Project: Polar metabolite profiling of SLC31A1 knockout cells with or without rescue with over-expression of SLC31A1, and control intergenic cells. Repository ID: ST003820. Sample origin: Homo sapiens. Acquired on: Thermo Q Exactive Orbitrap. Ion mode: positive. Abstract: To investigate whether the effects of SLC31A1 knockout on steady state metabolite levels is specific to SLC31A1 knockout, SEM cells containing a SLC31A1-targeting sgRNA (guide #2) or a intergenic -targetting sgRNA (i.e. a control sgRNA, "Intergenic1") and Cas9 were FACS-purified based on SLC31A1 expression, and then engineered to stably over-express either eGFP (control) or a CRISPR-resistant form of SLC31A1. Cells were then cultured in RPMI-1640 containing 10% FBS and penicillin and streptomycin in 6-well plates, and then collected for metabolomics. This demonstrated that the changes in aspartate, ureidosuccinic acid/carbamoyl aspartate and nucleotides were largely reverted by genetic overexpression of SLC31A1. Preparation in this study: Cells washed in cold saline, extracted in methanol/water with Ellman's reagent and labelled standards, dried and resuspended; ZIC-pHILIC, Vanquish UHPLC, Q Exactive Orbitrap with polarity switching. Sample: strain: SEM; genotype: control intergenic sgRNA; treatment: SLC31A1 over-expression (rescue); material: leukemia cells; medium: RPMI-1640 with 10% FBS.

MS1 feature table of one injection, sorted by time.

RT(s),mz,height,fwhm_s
172,166.061,2.2e5,13
172,366.075,1.9e5,22
172,297.128,1.8e5,18
173,96.044,2.2e6,11
173,291.141,8.5e5,34
173,342.021,4.7e5,30
173,437.048,2.6e5,24
173,136.100,2.5e5,16
175,169.097,9.5e5,42
175,186.149,8.8e5,26
175,143.045,4.2e5,16
175,469.187,3.5e5,45
175,422.247,3.0e5,32
175,514.931,2.7e5,38
175,513.229,2.5e5,32
175,595.243,1.9e5,37
176,313.137,2.3e6,37
176,471.204,1.3e6,53
176,217.093,6.0e5,16
176,284.934,4.4e5,45
176,568.992,4.4e5,21
176,395.140,3.9e5,26
176,112.112,3.6e5,61
176,431.385,3.3e5,77
176,211.169,2.4e5,24
176,239.075,2.4e5,13
176,198.112,2.2e5,27
178,431.037,1.9e6,21
178,259.115,1.1e6,37
178,387.171,9.6e5,38
178,108.068,4.7e5,16
178,146.117,3.5e5,26
178,125.034,3.4e5,16
178,155.088,3.4e5,14
178,155.087,2.7e5,16
180,218.175,2.5e6,21
180,113.107,2.4e6,102
180,152.082,1.9e6,22
180,268.960,1.6e6,53
180,204.159,1.2e6,16
180,193.108,9.8e5,8
180,139.098,8.9e5,8
180,178.097,8.1e5,13
180,155.092,7.7e5,6
180,109.076,6.3e5,34
180,242.223,6.2e5,59
180,117.066,6.0e5,8
180,205.108,6.0e5,10
180,99.092,5.4e5,21
180,72.081,5.3e5,64
180,89.071,5.0e5,13
180,102.055,4.2e5,30
180,155.075,3.9e5,16
180,190.098,3.4e5,13
180,102.128,3.1e5,121
180,115.095,2.8e5,21
180,392.288,2.6e5,104
180,84.044,2.4e5,8
180,243.983,2.1e5,14
180,222.087,2.0e5,8
180,329.097,1.7e5,13
181,104.107,1.9e6,91
181,145.043,1.7e6,13
181,127.032,9.2e5,13
181,175.098,9.0e5,8
181,310.049,8.4e5,29
181,139.050,7.5e5,16
181,180.077,6.6e5,18
181,235.119,5.9e5,21
181,227.066,5.8e5,29
181,354.337,3.9e5,98
181,138.074,3.8e5,21
181,261.121,3.7e5,56
181,314.181,3.2e5,21
181,212.055,2.6e5,24
181,84.057,2.5e5,8
181,176.082,2.4e5,34
181,314.141,2.4e5,24
181,623.249,2.4e5,26
181,152.071,2.4e5,38
181,146.027,2.0e5,14
181,140.071,2.0e5,24
181,535.210,2.0e5,19
181,170.081,2.0e5,11
183,168.138,5.3e5,94
183,101.017,4.3e5,10
183,248.078,3.7e5,21
183,365.189,2.4e5,26
185,103.087,2.1e6,11
185,119.081,1.1e6,13
185,125.017,3.2e5,18
185,761.994,2.9e5,26
185,336.199,2.0e5,14
185,156.991,1.9e5,16
186,245.099,9.0e5,19
186,307.038,6.7e5,21
186,229.155,6.4e5,61
186,213.087,4.8e5,48
186,284.197,4.7e5,59
186,233.915,4.6e5,19
186,152.047,4.4e5,136
186,235.913,4.2e5,16
186,142.043,2.6e5,16
186,280.039,2.5e5,19
186,244.992,2.4e5,14
186,459.205,2.4e5,43
186,134.081,2.4e5,11
186,268.175,2.2e5,11
186,541.236,2.0e5,18
186,343.134,1.9e5,21
186,119.090,1.9e5,30
188,167.093,1.7e6,18
188,191.093,1.7e6,19
188,324.065,1.3e6,27
188,246.170,9.4e5,32
188,349.111,7.4e5,27
188,194.118,4.9e5,136
188,352.060,3.6e5,27
188,543.236,2.9e5,48
188,263.096,2.7e5,18
188,551.217,2.6e5,18
188,103.955,2.2e5,16
188,162.066,2.1e5,24
188,218.081,2.1e5,16
188,174.149,2.0e5,42
189,170.092,1.6e6,26
189,355.063,1.2e6,18
189,385.169,7.5e5,72
189,239.175,7.5e5,22
189,247.094,6.6e5,32
189,154.043,5.8e5,14
189,90.055,5.2e5,21
189,125.090,4.6e5,19
189,311.107,4.0e5,21
189,372.032,3.6e5,32
189,96.056,2.3e5,11
189,215.066,2.2e5,11
189,307.100,2.0e5,18
189,128.071,1.8e5,30
191,145.097,7.0e5,16
191,238.107,5.9e5,37
191,160.087,4.6e5,27
191,187.144,2.7e5,70
191,269.100,2.5e5,97
191,231.119,2.2e5,14
191,200.055,1.9e5,6
193,120.065,2.2e6,16
193,179.104,6.0e5,18
193,250.093,4.8e5,16
193,479.184,2.6e5,21
194,156.065,8.8e5,113
194,171.149,6.2e5,35
194,248.134,5.8e5,37
194,417.195,5.6e5,64
194,529.234,4.9e5,27
194,119.060,4.5e5,29
194,385.156,4.4e5,32
194,177.077,4.0e5,40
194,146.081,2.8e5,19
194,166.086,2.1e5,21
194,601.267,2.1e5,43
196,113.068,2.9e5,11
196,142.620,2.9e5,27
196,240.107,2.0e5,11
199,511.210,3.7e5,38
199,114.068,3.7e5,13
199,155.045,2.6e5,19
199,182.078,2.0e5,11
200,439.178,7.5e5,29
200,194.092,5.2e5,37
200,113.075,4.1e5,13
200,504.888,3.2e5,24
200,188.128,3.0e5,80
200,334.150,2.3e5,21
200,96.064,2.2e5,8
202,301.137,1.0e6,83
202,164.067,5.1e5,30
202,333.163,5.0e5,46
202,367.145,3.0e5,29
202,328.006,3.0e5,35
202,187.108,2.3e5,29
202,105.066,2.1e5,6
202,108.044,1.9e5,8
202,124.112,1.9e5,35
204,142.050,1.0e6,19
204,151.073,2.1e5,11
204,290.269,2.0e5,22
205,103.087,1.5e6,6
205,283.112,1.3e6,22
205,149.071,1.3e6,18
205,327.048,9.3e5,18
205,211.080,9.2e5,16
207,128.042,1.1e6,21
207,199.071,7.1e5,38
207,217.104,5.9e5,17
207,346.079,5.2e5,11
207,599.057,3.6e5,25
207,272.110,3.0e5,33
207,113.017,2.2e5,13
207,131.027,1.9e5,6
